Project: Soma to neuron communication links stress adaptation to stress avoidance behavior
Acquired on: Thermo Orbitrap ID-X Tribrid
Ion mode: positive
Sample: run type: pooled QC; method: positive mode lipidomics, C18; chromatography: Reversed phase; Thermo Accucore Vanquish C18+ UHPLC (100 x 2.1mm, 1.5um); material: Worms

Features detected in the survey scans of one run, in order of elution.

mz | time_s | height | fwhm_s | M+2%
566.418 | 332 | 1.6e5 | 8 | -
832.512 | 335 | 4.9e5 | 6 | -
786.564 | 335 | 3.0e5 | 14 | -
393.297 | 337 | 1.2e6 | 8 | -
259.190 | 337 | 7.2e5 | 9 | -
642.464 | 337 | 5.2e5 | 8 | -
448.290 | 337 | 4.0e5 | 161 | -
388.342 | 337 | 3.9e5 | 9 | -
458.420 | 337 | 3.0e5 | 8 | -
854.554 | 337 | 2.0e5 | 18 | -
414.358 | 337 | 1.7e5 | 12 | -
430.280 | 337 | 1.6e5 | 132 | -
798.528 | 338 | 6.4e5 | 11 | -
836.543 | 338 | 6.3e5 | 11 | -
818.523 | 338 | 4.2e5 | 8 | -
370.331 | 338 | 2.7e5 | 6 | -
702.213 | 338 | 2.5e5 | 8 | -
318.227 | 338 | 1.8e5 | 99 | -
850.539 | 338 | 1.6e5 | 8 | -
770.497 | 340 | 2.0e5 | 9 | -
490.301 | 340 | 1.7e5 | 114 | -
733.949 | 341 | 4.2e5 | 9 | -
1466.891 | 341 | 2.2e5 | 9 | 61
418.280 | 343 | 2.4e5 | 170 | -
446.311 | 343 | 1.9e5 | 152 | -
524.371 | 344 | 7.4e5 | 6 | -
784.548 | 344 | 7.1e5 | 12 | -
415.357 | 344 | 3.2e5 | 8 | -
796.512 | 344 | 2.9e5 | 11 | -
460.415 | 344 | 2.1e5 | 8 | -
796.489 | 344 | 1.9e5 | 11 | -
466.301 | 344 | 1.8e5 | 149 | -
780.517 | 346 | 3.6e5 | 9 | -
778.501 | 346 | 2.3e5 | 9 | -
290.196 | 346 | 2.1e5 | 175 | -
378.248 | 346 | 1.9e5 | 198 | -
840.575 | 348 | 8.7e5 | 12 | -
338.342 | 348 | 5.1e5 | 9 | -
679.562 | 348 | 4.9e5 | 6 | -
808.548 | 349 | 5.1e5 | 12 | -
826.559 | 349 | 5.1e5 | 21 | -
300.180 | 349 | 2.4e5 | 169 | -
536.410 | 349 | 2.3e5 | 6 | -
473.318 | 351 | 1.1e6 | 9 | -
518.376 | 351 | 6.8e5 | 8 | -
560.423 | 351 | 6.2e5 | 8 | -
824.522 | 351 | 6.0e5 | 11 | -
760.512 | 351 | 2.7e5 | 9 | 70
531.371 | 351 | 2.5e5 | 6 | -
574.439 | 351 | 2.3e5 | 6 | -
376.269 | 351 | 1.5e5 | 152 | -
816.481 | 352 | 6.1e5 | 6 | -
426.430 | 352 | 2.9e5 | 6 | -
870.548 | 352 | 2.4e5 | 11 | -
490.346 | 352 | 2.0e5 | 6 | -
724.491 | 354 | 7.0e5 | 9 | -
804.575 | 354 | 3.7e5 | 18 | -
790.559 | 354 | 2.9e5 | 21 | -
364.233 | 355 | 5.7e5 | 161 | -
406.243 | 355 | 5.5e5 | 161 | -
392.264 | 355 | 3.2e5 | 163 | -
688.702 | 355 | 3.2e5 | 8 | -
484.436 | 355 | 2.9e5 | 8 | -
430.425 | 355 | 2.4e5 | 8 | -
688.452 | 355 | 2.0e5 | 9 | -
917.600 | 355 | 1.9e5 | 20 | -
407.349 | 355 | 1.8e5 | 6 | -
450.306 | 355 | 1.8e5 | 161 | -
808.512 | 355 | 1.5e5 | 9 | -
861.551 | 357 | 5.0e5 | 8 | -
376.233 | 357 | 4.5e5 | 321 | -
1292.326 | 357 | 3.0e5 | 9 | -
402.248 | 357 | 2.4e5 | 161 | -
366.248 | 357 | 1.6e5 | 137 | -
646.165 | 357 | 1.5e5 | 11 | -
358.259 | 357 | 1.5e5 | 153 | -
834.504 | 358 | 5.6e5 | 9 | -
862.558 | 358 | 3.5e5 | 12 | -
846.564 | 358 | 2.8e5 | 36 | -
646.667 | 358 | 2.0e5 | 24 | -
489.313 | 358 | 1.9e5 | 6 | -
772.491 | 360 | 1.7e6 | 6 | -
777.446 | 360 | 2.4e5 | 6 | -
534.371 | 360 | 1.8e5 | 6 | -
410.399 | 361 | 8.7e5 | 8 | -
828.575 | 361 | 4.9e5 | 21 | -
804.468 | 361 | 3.3e5 | 8 | 57
788.580 | 361 | 2.5e5 | 9 | -
700.491 | 361 | 1.7e5 | 29 | -
344.243 | 361 | 1.5e5 | 163 | -
476.329 | 364 | 6.8e5 | 8 | -
504.361 | 364 | 4.6e5 | 8 | -
459.302 | 364 | 4.2e5 | 6 | -
546.407 | 364 | 2.8e5 | 8 | -
517.355 | 364 | 1.7e5 | 8 | -
858.574 | 366 | 7.5e5 | 8 | 17
712.491 | 366 | 3.2e5 | 11 | -
772.548 | 366 | 2.7e5 | 23 | -
784.513 | 366 | 2.5e5 | 9 | -
776.543 | 366 | 1.5e5 | 12 | -
824.543 | 367 | 7.2e5 | 9 | -
326.342 | 367 | 3.1e5 | 9 | -
798.564 | 369 | 9.6e5 | 12 | -
766.501 | 369 | 1.9e5 | 11 | -
760.548 | 370 | 2.8e5 | 11 | -
346.222 | 372 | 5.5e5 | 258 | -
861.217 | 372 | 3.1e5 | 11 | -
348.238 | 372 | 3.0e5 | 164 | -
1291.323 | 372 | 3.0e5 | 9 | -
348.202 | 372 | 2.9e5 | 319 | -
478.301 | 372 | 2.7e5 | 158 | -
646.416 | 372 | 2.5e5 | 9 | -
862.220 | 372 | 2.0e5 | 9 | -
826.596 | 372 | 1.8e5 | 8 | -
662.475 | 372 | 1.8e5 | 8 | -
822.564 | 373 | 1.0e6 | 12 | -
818.590 | 373 | 5.2e5 | 14 | 16
422.275 | 373 | 2.3e5 | 160 | -
434.238 | 373 | 2.2e5 | 357 | -
327.141 | 373 | 1.8e5 | 26 | -
283.115 | 373 | 1.7e5 | 18 | -
362.217 | 375 | 9.0e5 | 316 | -
1206.749 | 375 | 5.4e5 | 9 | -
804.835 | 375 | 4.8e5 | 8 | -
332.207 | 375 | 3.4e5 | 164 | -
774.528 | 375 | 3.4e5 | 8 | -
304.175 | 375 | 2.7e5 | 325 | -
329.157 | 375 | 2.5e5 | 20 | -
339.141 | 375 | 2.4e5 | 18 | -
368.228 | 375 | 1.9e5 | 115 | -
367.173 | 375 | 1.9e5 | 20 | -
415.194 | 375 | 1.9e5 | 11 | -
603.878 | 375 | 1.8e5 | 9 | -
604.129 | 375 | 1.7e5 | 8 | -
419.189 | 375 | 1.5e5 | 11 | -
442.425 | 376 | 5.1e5 | 8 | -
419.349 | 376 | 5.0e5 | 8 | -
383.331 | 376 | 4.8e5 | 8 | -
420.259 | 376 | 4.5e5 | 161 | -
408.259 | 376 | 4.3e5 | 161 | -
306.191 | 376 | 3.5e5 | 163 | -
352.233 | 376 | 3.4e5 | 137 | -
464.285 | 376 | 3.1e5 | 161 | -
806.532 | 376 | 3.1e5 | 9 | -
824.522 | 376 | 3.1e5 | 9 | -
810.504 | 376 | 2.7e5 | 12 | -
397.183 | 376 | 2.6e5 | 12 | -
388.269 | 376 | 2.6e5 | 164 | -
960.112 | 376 | 2.5e5 | 8 | -
874.557 | 376 | 2.5e5 | 8 | -
404.228 | 376 | 2.4e5 | 167 | -
476.285 | 376 | 2.2e5 | 258 | -
782.532 | 376 | 2.2e5 | 11 | -
438.270 | 376 | 2.2e5 | 160 | -
424.254 | 376 | 2.0e5 | 23 | -
381.188 | 376 | 2.0e5 | 18 | -
357.152 | 376 | 1.9e5 | 17 | -
459.220 | 376 | 1.8e5 | 17 | -
401.178 | 376 | 1.7e5 | 8 | -
297.130 | 376 | 1.5e5 | 20 | -
852.574 | 378 | 1.4e6 | 9 | 15
350.217 | 378 | 4.7e5 | 158 | -
390.249 | 378 | 4.5e5 | 161 | -
334.222 | 378 | 3.6e5 | 163 | -
824.579 | 378 | 3.4e5 | 12 | -
319.336 | 378 | 2.9e5 | 9 | -
434.275 | 378 | 2.8e5 | 140 | -
462.306 | 378 | 2.7e5 | 156 | -
786.506 | 378 | 2.2e5 | 9 | -
504.316 | 378 | 1.7e5 | 172 | -
834.564 | 379 | 5.6e5 | 9 | -
482.296 | 379 | 1.8e5 | 21 | -
506.332 | 379 | 1.7e5 | 163 | -
480.280 | 379 | 1.6e5 | 158 | -
804.575 | 381 | 3.1e5 | 15 | -
748.491 | 381 | 2.7e5 | 11 | -
811.507 | 381 | 1.6e5 | 11 | -
419.315 | 382 | 2.8e5 | 24 | -
294.191 | 382 | 1.8e5 | 160 | -
465.318 | 384 | 2.9e5 | 15 | -
386.254 | 384 | 1.8e5 | 260 | -
460.363 | 386 | 1.4e6 | 21 | -
488.394 | 386 | 3.5e5 | 17 | -
818.496 | 386 | 2.2e5 | 6 | -
486.451 | 387 | 6.9e5 | 6 | -
758.475 | 387 | 6.4e5 | 6 | 21
312.326 | 387 | 3.6e5 | 8 | -
842.590 | 387 | 3.1e5 | 11 | -
411.383 | 387 | 2.1e5 | 6 | -
798.504 | 389 | 6.9e5 | 9 | -
538.386 | 389 | 5.0e5 | 8 | -
812.543 | 389 | 2.8e5 | 11 | -
802.595 | 389 | 2.3e5 | 14 | -
814.559 | 390 | 2.8e5 | 8 | -
756.517 | 390 | 1.9e5 | 9 | -
864.494 | 392 | 3.4e5 | 15 | -
688.491 | 392 | 3.2e5 | 8 | -
913.641 | 392 | 2.5e5 | 14 | -
943.652 | 393 | 3.1e5 | 14 | -
1261.786 | 393 | 3.0e5 | 9 | -
1262.289 | 393 | 2.1e5 | 11 | -
838.558 | 395 | 9.7e5 | 11 | -
338.341 | 395 | 4.6e5 | 6 | -
849.021 | 395 | 3.5e5 | 14 | -
845.511 | 395 | 2.4e5 | 11 | -
825.902 | 395 | 1.9e5 | 9 | -
432.746 | 395 | 1.8e5 | 12 | -
811.567 | 395 | 1.5e5 | 73 | -
383.388 | 396 | 1.5e6 | 9 | -
837.528 | 396 | 6.0e5 | 12 | -
1250.293 | 396 | 5.6e5 | 11 | -
927.657 | 396 | 2.6e5 | 12 | -
827.176 | 396 | 1.7e5 | 11 | -
848.577 | 396 | 1.6e5 | 56 | -
943.479 | 398 | 1.5e5 | 17 | -
776.542 | 399 | 2.5e5 | 20 | -
876.539 | 399 | 2.1e5 | 9 | -
914.646 | 399 | 2.0e5 | 14 | -
1261.286 | 399 | 1.7e5 | 12 | -
800.580 | 401 | 4.3e5 | 29 | -
854.589 | 401 | 2.9e5 | 17 | -
794.534 | 401 | 1.9e5 | 11 | -
810.529 | 401 | 1.9e5 | 8 | -
846.563 | 401 | 1.6e5 | 8 | -
760.548 | 401 | 1.6e5 | 12 | -
676.491 | 402 | 3.2e5 | 8 | -
360.238 | 402 | 2.9e5 | 21 | -
290.196 | 402 | 1.9e5 | 40 | -
390.248 | 404 | 3.6e5 | 36 | -
840.572 | 404 | 3.1e5 | 18 | -
810.563 | 404 | 2.4e5 | 18 | -
836.579 | 404 | 2.3e5 | 9 | -
853.577 | 404 | 1.8e5 | 14 | -
438.269 | 404 | 1.7e5 | 18 | -
786.564 | 405 | 1.2e6 | 9 | -
820.548 | 405 | 6.2e5 | 9 | -
352.233 | 405 | 2.1e5 | 20 | -
759.497 | 405 | 1.8e5 | 12 | -
452.249 | 405 | 1.7e5 | 87 | -
1012.327 | 405 | 1.6e5 | 9 | -
478.389 | 405 | 1.6e5 | 33 | -
829.583 | 407 | 4.5e5 | 8 | -
823.567 | 407 | 4.1e5 | 21 | -
364.233 | 407 | 3.8e5 | 21 | -
413.266 | 407 | 2.8e5 | 21 | -
464.285 | 407 | 2.2e5 | 21 | -
402.248 | 407 | 2.1e5 | 58 | -
422.274 | 407 | 1.7e5 | 21 | -
378.248 | 407 | 1.7e5 | 21 | -
726.506 | 408 | 1.5e6 | 11 | 11
346.222 | 408 | 4.5e5 | 35 | -
408.259 | 408 | 3.6e5 | 21 | -
448.290 | 408 | 3.1e5 | 23 | -
488.394 | 408 | 2.6e5 | 17 | -
446.274 | 410 | 1.9e5 | 20 | -
762.528 | 410 | 1.8e5 | 17 | -
406.280 | 410 | 1.7e5 | 20 | -
714.506 | 411 | 8.7e5 | 21 | 17
830.589 | 411 | 8.1e5 | 14 | -
384.383 | 411 | 5.3e5 | 15 | -
834.504 | 411 | 3.1e5 | 8 | -
418.280 | 411 | 1.9e5 | 40 | -
796.512 | 411 | 1.7e5 | 9 | -
870.575 | 411 | 1.5e5 | 8 | -
836.520 | 413 | 5.0e5 | 9 | -
774.505 | 413 | 4.7e5 | 9 | -
872.590 | 413 | 2.6e5 | 8 | -
432.259 | 413 | 2.1e5 | 56 | -
842.590 | 414 | 3.9e5 | 9 | 26
420.259 | 414 | 3.8e5 | 23 | -
348.238 | 414 | 2.3e5 | 23 | -
776.232 | 414 | 1.8e5 | 11 | 60
494.296 | 414 | 1.7e5 | 21 | -
271.154 | 414 | 1.7e5 | 37 | -
436.254 | 416 | 2.7e5 | 75 | -
446.363 | 416 | 2.3e5 | 6 | -
330.191 | 416 | 1.8e5 | 56 | -
762.564 | 417 | 2.4e5 | 9 | -
814.593 | 417 | 1.6e5 | 20 | -
778.558 | 419 | 2.0e5 | 11 | -
840.493 | 420 | 2.8e5 | 12 | -
806.472 | 420 | 1.6e5 | 6 | -
794.496 | 420 | 1.6e5 | 8 | -
825.022 | 422 | 2.4e5 | 9 | -
826.560 | 422 | 2.3e5 | 6 | -
889.642 | 422 | 2.3e5 | 11 | -
1214.294 | 422 | 1.7e5 | 5 | -
906.522 | 422 | 1.6e5 | 20 | -
702.506 | 424 | 1.2e6 | 9 | 12
1241.940 | 424 | 1.1e6 | 6 | 28
802.586 | 424 | 8.0e5 | 9 | -
802.601 | 424 | 2.6e5 | 9 | -
803.502 | 424 | 2.5e5 | 9 | -
814.029 | 424 | 2.5e5 | 9 | -
919.653 | 424 | 1.9e5 | 11 | -
664.491 | 424 | 1.6e5 | 8 | -
798.528 | 425 | 2.4e5 | 9 | -
787.506 | 425 | 2.3e5 | 11 | -
812.580 | 427 | 3.0e5 | 15 | -
717.461 | 427 | 1.9e5 | 6 | -
316.212 | 428 | 2.6e5 | 58 | -
780.517 | 428 | 2.6e5 | 11 | -
758.532 | 428 | 2.6e5 | 21 | -
374.253 | 428 | 2.0e5 | 32 | -
300.180 | 428 | 1.8e5 | 40 | -
674.673 | 428 | 1.5e5 | 9 | -
350.217 | 430 | 3.6e5 | 11 | -
466.425 | 430 | 2.9e5 | 8 | -
852.574 | 430 | 2.7e5 | 14 | -
392.264 | 430 | 2.6e5 | 11 | -
388.269 | 430 | 2.3e5 | 14 | -
774.564 | 430 | 2.1e5 | 11 | -
900.230 | 430 | 1.7e5 | 11 | -
408.223 | 430 | 1.7e5 | 76 | -
899.227 | 430 | 1.7e5 | 8 | -
674.924 | 430 | 1.6e5 | 11 | -
812.519 | 431 | 8.9e5 | 11 | -
750.507 | 431 | 5.0e5 | 9 | -
848.591 | 431 | 4.1e5 | 11 | 17
620.491 | 431 | 2.1e5 | 6 | -
816.554 | 434 | 6.9e5 | 9 | 13
427.378 | 434 | 2.2e5 | 9 | -
712.490 | 434 | 1.8e5 | 8 | -
1276.905 | 434 | 1.5e5 | 6 | -
800.580 | 436 | 1.1e6 | 11 | -
828.512 | 436 | 5.2e5 | 12 | -
762.563 | 436 | 1.8e5 | 14 | -
828.634 | 436 | 1.6e5 | 12 | -
839.542 | 437 | 3.5e5 | 11 | -
866.510 | 437 | 2.9e5 | 12 | -
832.604 | 437 | 1.9e5 | 24 | -
851.035 | 437 | 1.9e5 | 9 | -
1253.317 | 437 | 1.6e5 | 8 | -
828.594 | 439 | 9.5e5 | 11 | -
484.436 | 439 | 6.5e5 | 8 | -
915.659 | 439 | 2.5e5 | 14 | -
1264.809 | 439 | 1.5e5 | 9 | -
440.446 | 439 | 1.5e5 | 8 | -
788.522 | 440 | 1.1e6 | 9 | -
414.430 | 440 | 9.5e5 | 6 | -
361.383 | 440 | 6.4e5 | 8 | -
584.452 | 440 | 4.3e5 | 9 | -
874.543 | 440 | 3.5e5 | 6 | -
818.592 | 440 | 2.5e5 | 6 | -
932.539 | 440 | 1.9e5 | 14 | -
945.669 | 440 | 1.7e5 | 12 | -
311.185 | 440 | 1.5e5 | 82 | -
419.386 | 442 | 1.1e6 | 8 | -
371.305 | 442 | 7.3e5 | 14 | -
442.462 | 442 | 6.7e5 | 8 | -
399.383 | 445 | 8.9e5 | 8 | -
436.342 | 445 | 6.6e5 | 17 | -
883.532 | 445 | 3.0e5 | 6 | -
413.266 | 445 | 2.9e5 | 12 | -
905.515 | 445 | 2.3e5 | 5 | -
344.207 | 445 | 2.2e5 | 58 | -
798.576 | 445 | 1.5e5 | 14 | -
774.504 | 446 | 1.8e6 | 9 | 9
702.507 | 446 | 9.4e5 | 9 | -
810.576 | 446 | 8.5e5 | 8 | -
690.506 | 446 | 4.1e5 | 12 | -
888.517 | 446 | 2.9e5 | 8 | -
322.186 | 446 | 1.9e5 | 82 | -
916.548 | 446 | 1.8e5 | 8 | -
318.227 | 446 | 1.7e5 | 12 | -
478.301 | 446 | 1.7e5 | 20 | -
856.606 | 446 | 1.7e5 | 9 | -
397.321 | 446 | 1.6e5 | 11 | -
318.191 | 448 | 6.2e5 | 81 | -
760.548 | 448 | 3.6e5 | 8 | -
372.309 | 448 | 2.3e5 | 14 | -
446.275 | 448 | 1.9e5 | 17 | -
360.202 | 448 | 1.8e5 | 61 | -
366.373 | 449 | 3.1e5 | 11 | -
408.259 | 449 | 2.7e5 | 15 | -
392.264 | 449 | 2.2e5 | 14 | -
464.285 | 449 | 2.2e5 | 18 | -
348.238 | 449 | 2.1e5 | 20 | -
288.180 | 449 | 2.0e5 | 79 | -
460.290 | 449 | 2.0e5 | 20 | -
778.500 | 451 | 2.4e5 | 12 | -
446.311 | 451 | 1.6e5 | 21 | -
800.520 | 453 | 1.7e6 | 14 | -
836.591 | 453 | 1.0e6 | 11 | 18
722.475 | 453 | 5.3e5 | 8 | -
862.606 | 453 | 3.8e5 | 6 | -
776.523 | 453 | 3.2e5 | 12 | -
782.550 | 453 | 1.5e5 | 12 | -
788.579 | 454 | 4.0e5 | 11 | 20
840.574 | 454 | 3.0e5 | 8 | -
812.580 | 454 | 2.6e5 | 21 | -
814.537 | 456 | 7.3e5 | 11 | -
838.535 | 456 | 2.7e5 | 15 | -
778.490 | 456 | 2.0e5 | 14 | -
874.607 | 456 | 1.7e5 | 12 | -
852.574 | 457 | 5.3e5 | 9 | -
802.526 | 457 | 1.8e5 | 8 | -
828.501 | 459 | 8.8e5 | 9 | -
828.594 | 459 | 7.5e5 | 9 | -
828.487 | 459 | 3.3e5 | 9 | -
